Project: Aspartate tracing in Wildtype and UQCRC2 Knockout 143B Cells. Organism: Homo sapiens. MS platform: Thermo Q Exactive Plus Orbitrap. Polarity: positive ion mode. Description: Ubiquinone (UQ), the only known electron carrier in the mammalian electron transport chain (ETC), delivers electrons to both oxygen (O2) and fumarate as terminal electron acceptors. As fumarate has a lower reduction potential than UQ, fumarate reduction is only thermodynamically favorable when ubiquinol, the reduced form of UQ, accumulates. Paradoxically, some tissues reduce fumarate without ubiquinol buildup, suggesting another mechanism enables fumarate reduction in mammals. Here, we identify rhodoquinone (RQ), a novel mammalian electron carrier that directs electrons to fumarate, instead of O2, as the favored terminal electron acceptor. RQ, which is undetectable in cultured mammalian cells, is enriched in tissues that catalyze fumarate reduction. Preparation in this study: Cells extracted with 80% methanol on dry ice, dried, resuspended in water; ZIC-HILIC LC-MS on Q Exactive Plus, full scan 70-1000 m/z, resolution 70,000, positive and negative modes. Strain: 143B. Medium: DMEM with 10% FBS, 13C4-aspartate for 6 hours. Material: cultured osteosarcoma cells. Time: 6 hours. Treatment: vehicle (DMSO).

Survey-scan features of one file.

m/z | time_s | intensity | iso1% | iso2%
556.793 | 593 | 7.4e4 | - | -
262.073 | 593 | 6.9e4 | - | -
461.918 | 593 | 5.8e4 | - | -
378.966 | 593 | 5.6e4 | - | -
654.769 | 593 | 4.4e4 | - | -
295.226 | 593 | 4.3e4 | - | -
578.774 | 593 | 3.8e4 | - | -
832.238 | 593 | 3.8e4 | - | -
139.087 | 593 | 3.4e4 | - | -
157.086 | 593 | 3.3e4 | - | -
280.990 | 594 | 8.2e4 | - | -
171.156 | 594 | 5.9e4 | - | -
320.020 | 594 | 4.3e4 | - | -
252.144 | 594 | 3.8e4 | - | -
761.218 | 594 | 3.5e4 | - | -
134.060 | 594 | 3.4e4 | - | -
171.005 | 594 | 3.0e4 | - | -
147.984 | 594 | 2.6e4 | - | -
149.081 | 596 | 4.5e4 | - | -
123.117 | 596 | 4.0e4 | - | -
204.123 | 596 | 3.6e4 | - | -
220.169 | 596 | 3.3e4 | - | -
243.026 | 596 | 3.2e4 | - | -
415.884 | 597 | 5.3e4 | - | -
165.102 | 597 | 4.1e4 | - | -
105.045 | 597 | 3.6e4 | - | -
237.185 | 597 | 3.5e4 | - | -
173.156 | 597 | 3.4e4 | - | -
118.069 | 597 | 3.0e4 | - | -
476.827 | 599 | 4.9e4 | - | -
209.154 | 599 | 4.7e4 | - | -
396.860 | 599 | 4.5e4 | - | -
159.157 | 599 | 4.1e4 | - | -
215.154 | 600 | 2.1e5 | - | -
436.866 | 600 | 8.5e4 | - | -
243.186 | 600 | 5.0e4 | - | -
173.074 | 600 | 4.3e4 | - | -
199.170 | 600 | 3.8e4 | - | -
124.052 | 600 | 3.7e4 | - | -
213.112 | 602 | 4.3e4 | - | -
235.913 | 602 | 3.5e4 | - | -
292.103 | 603 | 4.8e4 | - | -
174.149 | 603 | 3.3e4 | - | -
103.087 | 603 | 3.1e4 | - | -
160.116 | 603 | 2.7e4 | - | -
310.113 | 604 | 2.4e5 | - | -
124.042 | 604 | 6.4e4 | - | -
278.909 | 604 | 3.8e4 | - | -
188.107 | 604 | 3.7e4 | - | -
93.045 | 604 | 3.7e4 | - | -
179.107 | 604 | 3.1e4 | - | -
276.155 | 606 | 8.1e4 | - | -
151.070 | 606 | 4.6e4 | - | -
185.070 | 606 | 4.5e4 | - | -
178.134 | 606 | 3.6e4 | - | -
206.190 | 606 | 3.4e4 | - | -
91.095 | 606 | 3.4e4 | - | -
627.948 | 607 | 6.3e4 | - | -
173.081 | 607 | 4.1e4 | - | -
399.250 | 607 | 3.7e4 | - | -
371.101 | 607 | 3.4e4 | - | -
304.161 | 607 | 3.2e4 | - | -
325.143 | 607 | 2.9e4 | - | -
205.082 | 609 | 1.2e5 | - | -
725.925 | 609 | 6.2e4 | - | -
273.037 | 609 | 5.2e4 | - | -
203.052 | 609 | 4.5e4 | - | -
567.970 | 609 | 2.9e4 | - | -
138.058 | 609 | 2.9e4 | - | -
529.969 | 610 | 1.4e5 | 29 | -
184.070 | 610 | 1.0e5 | - | -
205.155 | 610 | 5.8e4 | - | -
423.925 | 610 | 4.9e4 | - | -
212.109 | 610 | 4.7e4 | - | -
88.080 | 610 | 4.1e4 | - | -
85.048 | 610 | 4.0e4 | - | -
98.060 | 612 | 3.6e4 | - | -
115.123 | 612 | 3.4e4 | - | -
227.154 | 612 | 3.3e4 | - | -
127.123 | 612 | 3.1e4 | - | -
398.993 | 613 | 7.6e4 | - | -
403.939 | 613 | 6.4e4 | - | -
221.117 | 613 | 3.7e4 | - | -
301.017 | 615 | 1.1e5 | - | -
244.066 | 615 | 1.0e5 | - | -
262.050 | 615 | 1.0e5 | - | -
343.959 | 615 | 5.6e4 | - | -
371.025 | 615 | 4.0e4 | - | -
152.082 | 615 | 3.6e4 | - | -
122.097 | 615 | 3.5e4 | - | -
274.216 | 615 | 3.3e4 | - | -
251.185 | 615 | 3.3e4 | - | -
99.056 | 616 | 4.0e4 | - | -
761.218 | 616 | 3.2e4 | - | -
202.122 | 616 | 3.1e4 | - | -
207.998 | 617 | 2.4e5 | - | -
263.993 | 617 | 4.7e4 | - | -
426.991 | 617 | 4.5e4 | - | -
584.088 | 619 | 1.9e5 | 20 | -
97.029 | 619 | 7.3e4 | - | -
617.821 | 619 | 5.3e4 | 66 | -
176.037 | 619 | 4.7e4 | - | -
214.159 | 619 | 4.1e4 | - | -
237.185 | 619 | 3.6e4 | - | -
137.060 | 619 | 3.4e4 | - | -
589.044 | 620 | 1.2e5 | - | -
408.019 | 620 | 7.1e4 | - | -
199.133 | 620 | 3.8e4 | - | -
163.123 | 620 | 3.5e4 | - | -
397.165 | 622 | 2.0e5 | 19 | -
422.035 | 622 | 1.2e5 | - | -
171.157 | 622 | 6.1e4 | - | -
198.128 | 622 | 4.5e4 | - | -
171.102 | 622 | 4.1e4 | - | -
295.143 | 622 | 3.9e4 | - | -
127.075 | 622 | 3.7e4 | - | -
226.216 | 622 | 3.2e4 | - | -
191.066 | 623 | 2.1e5 | - | -
185.117 | 623 | 4.1e4 | - | -
188.107 | 623 | 4.0e4 | - | -
141.139 | 623 | 3.9e4 | - | -
183.095 | 623 | 3.9e4 | - | -
204.123 | 623 | 3.8e4 | - | -
148.076 | 623 | 3.6e4 | - | -
144.048 | 625 | 1.8e5 | - | -
197.117 | 625 | 3.3e4 | - | -
312.165 | 625 | 3.1e4 | - | -
332.185 | 625 | 3.1e4 | - | -
282.154 | 625 | 2.9e4 | - | -
155.093 | 626 | 9.0e4 | - | -
175.144 | 626 | 7.1e4 | - | -
333.058 | 626 | 5.0e4 | - | -
298.097 | 626 | 4.9e4 | - | -
192.102 | 626 | 3.6e4 | - | -
213.048 | 626 | 3.5e4 | - | -
177.091 | 626 | 3.4e4 | - | -
294.227 | 626 | 3.0e4 | - | -
427.095 | 628 | 2.5e5 | 20 | -
206.055 | 628 | 5.8e4 | - | -
364.065 | 628 | 5.4e4 | - | -
399.144 | 628 | 4.1e4 | - | -
516.425 | 628 | 3.8e4 | - | -
98.060 | 628 | 3.0e4 | - | -
136.062 | 629 | 2.2e5 | - | -
303.047 | 629 | 4.7e4 | - | -
216.123 | 629 | 4.1e4 | - | -
132.081 | 629 | 3.2e4 | - | -
159.157 | 629 | 3.0e4 | - | -
283.019 | 631 | 5.8e4 | - | -
177.050 | 631 | 4.8e4 | - | -
380.857 | 631 | 4.0e4 | - | -
90.080 | 631 | 3.4e4 | - | -
214.253 | 631 | 3.1e4 | - | -
327.079 | 632 | 2.2e5 | - | -
281.939 | 632 | 5.6e4 | - | -
127.039 | 632 | 5.1e4 | - | -
213.185 | 632 | 4.1e4 | - | -
165.091 | 632 | 3.7e4 | - | -
343.053 | 634 | 7.5e4 | - | -
618.198 | 634 | 6.9e4 | - | -
484.276 | 634 | 5.1e4 | - | -
299.085 | 634 | 3.8e4 | - | -
449.076 | 634 | 3.2e4 | - | -
761.218 | 635 | 4.4e4 | - | -
261.037 | 635 | 4.3e4 | - | -
300.983 | 636 | 8.9e4 | - | -
404.202 | 636 | 6.2e4 | - | -
612.181 | 636 | 4.9e4 | - | -
199.096 | 636 | 4.6e4 | - | -
379.915 | 636 | 4.4e4 | - | -
352.305 | 636 | 3.3e4 | - | -
371.339 | 636 | 3.2e4 | - | -
136.084 | 638 | 4.4e4 | - | -
164.115 | 638 | 3.6e4 | - | -
199.032 | 638 | 3.6e4 | - | -
185.117 | 638 | 3.6e4 | - | -
123.117 | 638 | 3.3e4 | - | -
206.190 | 638 | 3.3e4 | - | -
185.082 | 638 | 2.9e4 | - | -
293.907 | 639 | 4.0e4 | - | -
346.046 | 641 | 4.3e4 | - | -
277.967 | 641 | 3.8e4 | - | -
335.279 | 641 | 3.4e4 | - | -
537.165 | 641 | 3.2e4 | - | -
123.051 | 641 | 2.7e4 | - | -
330.073 | 642 | 1.6e5 | - | -
142.948 | 642 | 1.3e5 | - | -
204.007 | 642 | 7.8e4 | - | -
304.190 | 642 | 4.3e4 | - | -
294.206 | 642 | 4.2e4 | - | -
399.890 | 642 | 3.3e4 | - | -
173.074 | 642 | 3.2e4 | - | -
111.081 | 644 | 4.0e4 | - | -
195.102 | 644 | 2.9e4 | - | -
192.102 | 644 | 2.7e4 | - | -
259.957 | 645 | 1.6e5 | - | -
226.180 | 645 | 4.3e4 | - | -
364.227 | 645 | 3.5e4 | - | -
197.117 | 645 | 3.4e4 | - | -
90.080 | 645 | 3.0e4 | - | -
